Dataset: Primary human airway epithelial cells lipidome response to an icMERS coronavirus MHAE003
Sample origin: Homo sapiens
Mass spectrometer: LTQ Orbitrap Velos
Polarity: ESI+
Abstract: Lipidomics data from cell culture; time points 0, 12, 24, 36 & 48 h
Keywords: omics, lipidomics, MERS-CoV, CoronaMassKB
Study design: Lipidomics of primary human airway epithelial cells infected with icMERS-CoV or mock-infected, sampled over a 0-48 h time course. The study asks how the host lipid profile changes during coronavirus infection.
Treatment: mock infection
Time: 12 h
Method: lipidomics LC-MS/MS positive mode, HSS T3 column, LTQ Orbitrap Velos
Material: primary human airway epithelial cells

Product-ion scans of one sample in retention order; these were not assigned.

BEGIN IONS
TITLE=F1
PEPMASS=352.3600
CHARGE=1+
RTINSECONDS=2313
306.756 83
278.216 39
266.780 39
230.245 38
221.280 42
207.248 27
198.242 28
165.067 68
125.140 54
123.150 100
121.125 46
97.133 73
END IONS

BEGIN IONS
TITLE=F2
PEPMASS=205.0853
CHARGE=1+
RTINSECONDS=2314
164.193 2
163.116 79
149.941 2
149.026 100
105.107 15
102.119 2
91.004 4
85.061 5
END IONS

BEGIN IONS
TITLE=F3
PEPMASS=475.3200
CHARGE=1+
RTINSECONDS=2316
419.262 51
418.259 13
384.162 4
363.199 100
362.196 75
361.190 16
307.133 9
306.130 6
159.800 3
123.117 4
116.966 4
END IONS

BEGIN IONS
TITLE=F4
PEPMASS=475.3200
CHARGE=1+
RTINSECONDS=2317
419.480 100
418.467 73
363.401 7
362.388 7
END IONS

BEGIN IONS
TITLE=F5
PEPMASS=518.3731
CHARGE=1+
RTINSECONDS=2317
474.321 61
473.317 5
418.259 100
417.255 28
362.196 59
361.193 26
199.180 7
182.154 8
END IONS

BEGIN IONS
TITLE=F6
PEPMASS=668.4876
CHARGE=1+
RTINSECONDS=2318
650.750 4
650.102 3
196.927 13
196.220 100
195.149 15
END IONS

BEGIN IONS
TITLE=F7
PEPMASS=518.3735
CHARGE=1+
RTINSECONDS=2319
473.318 52
417.255 100
361.192 64
END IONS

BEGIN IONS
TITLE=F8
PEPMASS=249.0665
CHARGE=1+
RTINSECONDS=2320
244.990 9
232.272 37
230.263 12
207.164 20
206.247 18
193.202 39
190.151 20
176.160 33
161.137 100
149.091 18
143.018 9
133.093 56
121.152 17
119.140 12
95.133 5
END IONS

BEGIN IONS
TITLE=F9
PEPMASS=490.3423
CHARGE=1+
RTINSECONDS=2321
474.480 16
473.562 100
463.564 6
455.555 14
449.652 4
447.804 4
444.381 2
435.528 8
431.696 4
430.966 2
417.716 3
415.470 3
403.205 3
401.362 3
391.386 6
389.748 4
361.367 2
263.321 2
151.092 4
138.064 2
END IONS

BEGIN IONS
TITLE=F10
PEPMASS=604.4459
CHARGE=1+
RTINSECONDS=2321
589.251 9
587.693 22
586.746 72
585.783 10
572.700 5
569.750 5
559.686 10
558.970 4
548.651 7
547.620 5
546.740 5
545.815 7
544.942 13
541.690 13
531.727 4
519.432 6
517.651 9
516.408 5
492.750 12
491.743 18
475.381 4
474.527 12
473.558 31
450.791 5
402.262 5
343.302 6
322.325 5
132.132 100
END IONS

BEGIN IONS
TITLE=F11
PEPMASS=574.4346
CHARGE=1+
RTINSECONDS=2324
558.446 18
557.683 100
556.673 50
543.668 7
542.727 7
540.728 8
539.677 8
538.777 16
530.596 16
529.737 19
528.818 5
519.695 59
518.804 81
517.661 43
515.674 13
501.566 18
499.656 12
491.513 11
487.585 9
485.793 6
476.461 24
475.523 52
474.488 89
462.537 19
453.692 8
444.765 7
431.779 6
295.288 6
END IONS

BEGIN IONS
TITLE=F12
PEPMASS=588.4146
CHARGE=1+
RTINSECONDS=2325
571.596 29
570.753 100
569.751 30
558.394 10
556.811 11
553.720 9
552.771 12
546.582 9
543.679 35
542.968 13
532.665 18
531.497 12
530.667 83
529.532 27
528.545 25
525.646 14
524.955 10
516.033 17
507.585 15
504.665 8
503.614 11
500.747 19
486.802 9
478.007 12
474.553 16
473.554 67
472.509 10
471.492 8
END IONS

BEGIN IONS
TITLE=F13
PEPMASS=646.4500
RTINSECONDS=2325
629.792 15
628.674 100
627.514 4
615.965 2
614.814 3
611.729 3
610.856 3
601.829 3
600.812 2
588.731 6
587.824 4
586.819 6
571.567 2
561.647 5
548.722 10
541.735 7
540.868 2
534.657 3
525.918 3
523.831 2
502.602 2
433.662 4
393.764 2
156.887 2
156.190 38
END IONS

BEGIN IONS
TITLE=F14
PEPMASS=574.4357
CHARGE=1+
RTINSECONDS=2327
557.695 12
556.623 31
555.753 24
540.843 3
539.752 3
538.562 4
537.737 7
533.782 3
529.645 26
529.022 5
524.939 3
519.270 6
518.549 31
517.572 27
516.552 25
515.670 11
514.625 3
513.560 3
511.729 5
499.588 3
474.520 100
473.445 66
429.445 3
418.379 8
392.480 4
385.384 3
262.314 3
256.224 3
END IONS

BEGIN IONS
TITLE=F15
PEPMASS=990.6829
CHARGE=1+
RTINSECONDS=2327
973.370 33
946.557 31
932.726 62
931.872 48
929.149 62
927.731 57
916.866 40
905.614 100
901.841 40
877.447 32
875.843 40
872.853 37
852.798 42
850.542 31
847.922 36
846.940 36
818.710 57
779.653 69
739.712 43
732.006 47
696.612 33
680.343 70
663.739 48
619.377 74
587.984 34
555.628 52
516.674 41
469.295 36
END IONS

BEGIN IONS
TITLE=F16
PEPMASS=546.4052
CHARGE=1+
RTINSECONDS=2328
529.560 23
528.598 17
527.652 14
499.691 3
490.569 19
488.677 2
483.521 3
476.550 5
475.246 3
474.408 18
473.454 100
446.859 2
END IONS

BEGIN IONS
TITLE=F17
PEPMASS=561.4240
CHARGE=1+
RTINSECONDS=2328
545.595 21
544.651 85
543.865 78
527.599 5
526.704 13
518.690 5
517.558 27
516.617 9
513.526 6
506.540 7
504.723 10
503.736 15
502.600 19
501.608 11
500.690 12
499.659 6
487.581 7
476.403 11
475.512 100
474.525 75
473.568 26
467.287 18
456.768 5
450.532 5
434.456 6
391.699 5
364.417 5
241.992 6
END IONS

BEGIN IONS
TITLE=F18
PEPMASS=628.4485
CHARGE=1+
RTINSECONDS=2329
611.743 5
610.841 5
474.457 2
473.486 51
156.817 11
156.160 100
END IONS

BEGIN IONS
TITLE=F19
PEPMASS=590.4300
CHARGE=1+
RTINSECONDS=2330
575.481 4
570.320 4
450.210 5
417.245 7
361.178 13
349.944 4
346.170 4
311.258 51
282.251 4
280.169 6
238.169 4
172.032 3
171.992 4
133.086 6
118.123 100
117.110 23
116.107 63
115.103 4
106.924 5
96.905 4
94.886 3
94.885 3
END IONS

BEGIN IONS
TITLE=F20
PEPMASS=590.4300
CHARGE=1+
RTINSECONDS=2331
575.764 11
574.680 10
573.594 64
572.655 72
571.827 9
554.540 4
545.637 21
534.054 12
532.694 9
531.603 4
530.614 8
529.765 4
528.631 4
527.667 10
517.849 3
505.484 5
479.207 3
478.565 7
477.840 5
475.542 9
473.501 5
449.507 9
390.450 3
383.272 4
380.452 4
324.761 4
281.331 5
280.206 100
END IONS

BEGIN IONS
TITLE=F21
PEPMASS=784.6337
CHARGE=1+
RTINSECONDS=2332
767.697 4
766.893 8
739.009 3
725.744 23
724.779 8
707.752 2
697.837 2
686.880 3
672.834 3
671.927 2
654.722 3
643.884 5
601.765 4
599.792 5
577.832 4
474.375 4
473.525 100
472.781 6
457.410 2
446.831 2
417.394 11
208.094 2
184.147 12
END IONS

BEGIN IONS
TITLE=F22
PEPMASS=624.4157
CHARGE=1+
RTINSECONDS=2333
615.617 15
607.718 100
606.716 87
592.625 7
589.802 7
588.808 7
582.418 14
579.788 6
578.935 5
568.531 26
566.704 14
564.742 19
563.588 17
561.692 18
543.624 6
540.968 7
539.717 9
538.988 8
502.689 8
490.670 8
478.771 5
360.387 6
327.380 8
324.341 7
321.315 11
314.160 10
295.326 7
221.249 14
END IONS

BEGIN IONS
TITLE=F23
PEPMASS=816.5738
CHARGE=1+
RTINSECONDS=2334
799.867 12
798.821 100
782.849 23
780.921 7
764.529 4
758.613 3
757.844 2
756.938 3
731.646 2
729.796 5
728.743 2
718.788 2
715.059 3
702.682 26
696.681 2
676.106 5
674.823 2
633.799 2
631.756 83
550.583 3
548.623 2
535.651 2
534.558 2
505.604 4
488.489 2
481.393 2
435.320 2
184.176 10
END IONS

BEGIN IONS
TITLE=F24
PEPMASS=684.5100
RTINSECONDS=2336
676.291 4
667.637 22
666.790 15
665.906 3
652.566 3
639.589 3
624.823 5
623.971 3
621.470 3
603.741 2
599.546 2
586.769 3
572.788 2
563.590 3
543.933 2
445.260 3
430.196 14
429.189 100
428.207 5
356.065 3
355.160 21
342.245 3
341.114 14
281.161 3
221.151 3
212.197 20
211.201 56
210.216 51
END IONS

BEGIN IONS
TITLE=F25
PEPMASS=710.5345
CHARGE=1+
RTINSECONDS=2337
698.812 11
693.770 45
692.821 100
691.877 48
677.870 14
675.859 24
665.799 17
665.153 16
654.719 10
652.719 15
651.800 34
650.934 13
650.045 14
647.822 26
638.602 12
636.784 15
636.088 17
632.886 11
625.652 19
623.783 12
587.741 13
585.572 13
580.721 13
569.650 14
515.563 11
474.248 12
447.473 17
309.387 13
END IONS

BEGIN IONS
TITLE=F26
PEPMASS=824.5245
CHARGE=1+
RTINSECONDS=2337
815.657 17
809.939 17
807.831 56
806.877 100
789.875 16
788.792 19
781.454 29
775.969 17
766.892 19
765.828 85
765.103 18
764.408 63
761.639 19
750.885 23
739.663 66
737.754 26
712.598 22
711.827 35
692.819 22
683.931 22
682.806 17
668.802 16
667.005 18
657.707 16
641.810 36
639.704 82
492.783 14
184.148 55
END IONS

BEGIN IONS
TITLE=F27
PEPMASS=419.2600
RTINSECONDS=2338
364.303 3
363.367 100
362.389 31
293.233 5
275.131 7
167.064 6
149.032 4
127.078 5
END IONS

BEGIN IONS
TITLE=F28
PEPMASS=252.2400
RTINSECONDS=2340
195.218 10
180.890 6
180.233 100
140.152 16
113.127 3
END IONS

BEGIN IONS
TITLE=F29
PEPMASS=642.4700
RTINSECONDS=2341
625.747 17
624.797 21
623.866 4
610.487 3
607.518 4
597.884 3
596.877 3
585.650 4
584.661 3
582.700 4
579.579 5
573.590 3
568.996 3
567.828 3
566.794 3
557.469 5
554.717 3
544.791 5
543.697 2
531.829 4
530.679 4
522.376 3
482.698 2
473.528 6
469.781 2
356.427 3
170.959 5
170.192 100
END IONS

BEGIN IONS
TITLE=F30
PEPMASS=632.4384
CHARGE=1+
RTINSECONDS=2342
614.448 9
605.543 8
575.232 8
545.356 48
538.138 9
527.352 12
519.414 21
429.914 8
425.397 12
400.093 8
362.186 8
329.306 8
273.113 8
207.998 16
195.817 7
184.073 100
160.135 12
156.897 7
142.123 30
136.056 8
115.108 8
104.107 48
END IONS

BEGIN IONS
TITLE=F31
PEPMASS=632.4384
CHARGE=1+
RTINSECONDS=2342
616.727 3
615.596 7
614.536 100
596.656 3
587.631 5
586.665 2
576.708 4
575.815 3
574.673 5
573.708 3
572.571 5
569.743 2
547.305 2
545.542 13
527.495 14
520.663 16
519.591 40
518.584 6
489.299 2
476.660 4
473.514 2
160.192 37
142.120 15
END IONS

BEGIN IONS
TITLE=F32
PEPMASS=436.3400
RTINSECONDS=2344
418.375 5
380.280 5
338.303 9
296.294 46
196.133 12
179.107 12
178.123 3
167.037 6
154.123 13
151.147 3
149.027 35
141.090 4
138.091 100
137.096 3
127.111 3
123.117 3
123.080 5
121.101 3
113.060 3
111.117 2
98.984 2
98.060 3
97.101 3
97.065 3
95.086 6
END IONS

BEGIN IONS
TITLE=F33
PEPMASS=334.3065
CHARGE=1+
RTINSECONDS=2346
317.324 32
316.344 100
298.351 5
289.308 18
278.119 10
275.231 5
274.342 8
260.318 8
257.156 3
252.113 3
234.166 4
230.240 7
220.257 9
209.242 5
194.198 7
179.190 6
137.165 15
131.101 8
123.158 10
93.104 4
END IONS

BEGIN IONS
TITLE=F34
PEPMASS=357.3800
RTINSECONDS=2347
348.909 52
323.264 17
315.751 22
313.389 35
310.703 25
300.762 62
299.725 25
298.872 21
296.887 48
295.679 19
286.764 18
282.734 53
281.157 20
269.251 38
268.094 13
245.305 100
209.775 12
205.203 15
129.171 14
115.854 16
END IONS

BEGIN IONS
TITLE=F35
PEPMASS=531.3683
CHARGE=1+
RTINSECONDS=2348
514.593 12
513.745 100
512.653 5
489.553 6
485.790 4
475.491 36
471.545 13
469.563 4
468.809 16
459.672 4
447.515 4
414.248 5
403.749 10
393.668 4
376.377 5
375.339 13
347.362 13
319.356 9
301.259 6
287.172 5
286.057 4
236.790 8
232.987 4
221.243 13
193.200 4
188.995 7
149.092 4
116.901 4
END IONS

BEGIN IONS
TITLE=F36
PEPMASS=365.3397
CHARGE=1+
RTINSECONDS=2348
347.330 29
239.201 11
221.189 13
211.169 11
197.153 17
193.194 13
193.158 13
183.138 17
179.179 16
179.143 23
169.122 16
165.163 24
165.127 15
155.106 37
151.148 56
151.112 22
141.091 18
137.132 67
137.096 20
127.075 19
123.117 90
123.080 19
121.101 11
113.060 47
111.117 29
109.101 100
97.101 32
95.086 76
END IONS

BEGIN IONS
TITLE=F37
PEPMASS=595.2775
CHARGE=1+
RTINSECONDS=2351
579.028 3
578.257 100
576.761 13
550.755 2
549.739 3
539.499 4
537.562 3
535.633 3
531.728 3
322.097 22
END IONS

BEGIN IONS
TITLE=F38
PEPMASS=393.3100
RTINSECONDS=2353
376.447 24
366.374 3
365.449 100
310.257 8
123.148 2
END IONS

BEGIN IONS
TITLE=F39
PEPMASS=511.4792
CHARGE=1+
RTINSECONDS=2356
495.672 8
493.581 49
492.678 7
479.686 3
478.651 47
477.652 62
475.576 4
466.553 21
462.407 4
456.316 5
455.386 100
452.763 3
451.478 20
448.515 3
437.732 3
417.705 2
409.722 2
398.478 6
283.291 5
241.280 2
213.975 4
213.194 61
140.162 73
139.179 2
END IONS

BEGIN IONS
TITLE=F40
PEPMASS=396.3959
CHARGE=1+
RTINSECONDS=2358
379.439 14
378.453 100
368.434 18
352.380 3
351.382 4
350.414 8
END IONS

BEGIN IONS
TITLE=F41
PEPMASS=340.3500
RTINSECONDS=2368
324.387 100
306.347 50
270.333 90
228.286 56
226.285 57
184.227 60
163.184 50
156.145 47
149.185 78
140.174 58
128.158 44
111.149 56
END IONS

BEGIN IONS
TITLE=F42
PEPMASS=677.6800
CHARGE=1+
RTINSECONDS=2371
660.697 25
659.627 100
648.548 9
647.551 6
634.736 7
622.467 6
621.603 23
619.673 31
617.711 29
607.704 6
603.614 15
593.516 8
589.737 8
565.637 6
559.465 9
558.699 9
557.843 5
554.583 15
553.599 38
545.608 6
517.531 7
505.475 8
487.503 8
341.281 22
268.275 7
255.289 9
241.281 9
226.218 5
END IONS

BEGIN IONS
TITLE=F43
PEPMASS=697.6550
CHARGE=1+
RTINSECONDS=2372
686.171 9
680.789 34
679.790 75
661.994 11
653.734 9
639.784 27
638.663 70
637.891 49
623.815 14
621.561 11
609.878 14
603.837 11
600.777 24
599.784 100
578.761 7
577.762 13
565.611 16
551.379 7
520.870 6
511.669 7
443.429 10
428.847 7
384.448 9
360.727 12
343.076 6
340.234 9
336.346 8
209.168 7
END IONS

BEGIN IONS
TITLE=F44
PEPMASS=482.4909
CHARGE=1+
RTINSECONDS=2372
465.499 28
464.564 32
463.541 6
445.754 2
440.539 2
437.535 100
424.508 4
419.435 3
169.152 7
END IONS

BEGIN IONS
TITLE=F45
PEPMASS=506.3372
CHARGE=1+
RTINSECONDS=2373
489.496 22
488.586 100
476.722 2
474.696 8
473.693 2
471.757 2
470.693 17
463.509 2
452.713 5
450.540 8
449.704 4
444.686 2
422.418 2
421.439 2
420.702 2
405.666 2
394.420 7
390.462 7
384.312 4
376.436 3
373.423 14
354.410 2
348.224 3
344.404 3
319.370 6
282.333 2
205.258 2
169.058 2
END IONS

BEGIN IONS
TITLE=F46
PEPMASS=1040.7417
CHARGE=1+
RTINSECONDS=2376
1023.880 48
1022.641 3
797.882 4
769.749 4
735.775 2
575.597 4
559.620 6
531.670 5
497.575 3
487.469 5
227.923 12
227.249 100
END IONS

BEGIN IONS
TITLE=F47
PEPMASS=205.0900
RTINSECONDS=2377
188.133 12
187.204 31
177.902 2
177.192 10
176.028 7
169.181 2
164.125 4
163.136 18
156.096 2
149.820 12
149.075 100
145.183 10
135.162 32
125.161 4
121.034 11
109.148 11
105.982 3
94.905 12
57.034 3
END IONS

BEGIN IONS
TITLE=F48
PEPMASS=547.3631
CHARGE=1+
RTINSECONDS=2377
531.602 100
530.689 45
529.722 27
512.922 4
511.699 3
502.735 7
492.510 6
491.590 11
490.586 4
489.596 11
485.684 5
475.841 3
474.676 6
459.679 3
449.728 3
389.380 2
331.366 3
312.380 8
295.314 4
239.181 3
238.282 9
237.296 26
228.190 3
227.259 74
200.248 3
151.175 5
135.171 7
END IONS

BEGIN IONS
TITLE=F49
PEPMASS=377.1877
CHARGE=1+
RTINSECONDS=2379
360.317 2
358.417 2
321.228 100
265.233 3
END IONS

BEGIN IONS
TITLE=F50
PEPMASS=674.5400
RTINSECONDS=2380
659.758 3
658.724 6
657.692 3
656.703 6
629.553 2
615.584 3
614.690 21
613.702 42
612.724 3
599.786 3
598.670 4
562.589 50
561.576 100
560.581 25
557.670 4
528.626 4
519.573 4
503.658 3
502.598 13
501.565 7
477.531 23
476.540 75
475.538 26
364.370 5
363.440 3
185.067 4
184.063 27
138.130 2
END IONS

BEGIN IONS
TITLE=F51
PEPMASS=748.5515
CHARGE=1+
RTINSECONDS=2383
731.728 63
731.011 17
730.140 3
522.458 4
227.840 12
227.206 100
184.094 7
END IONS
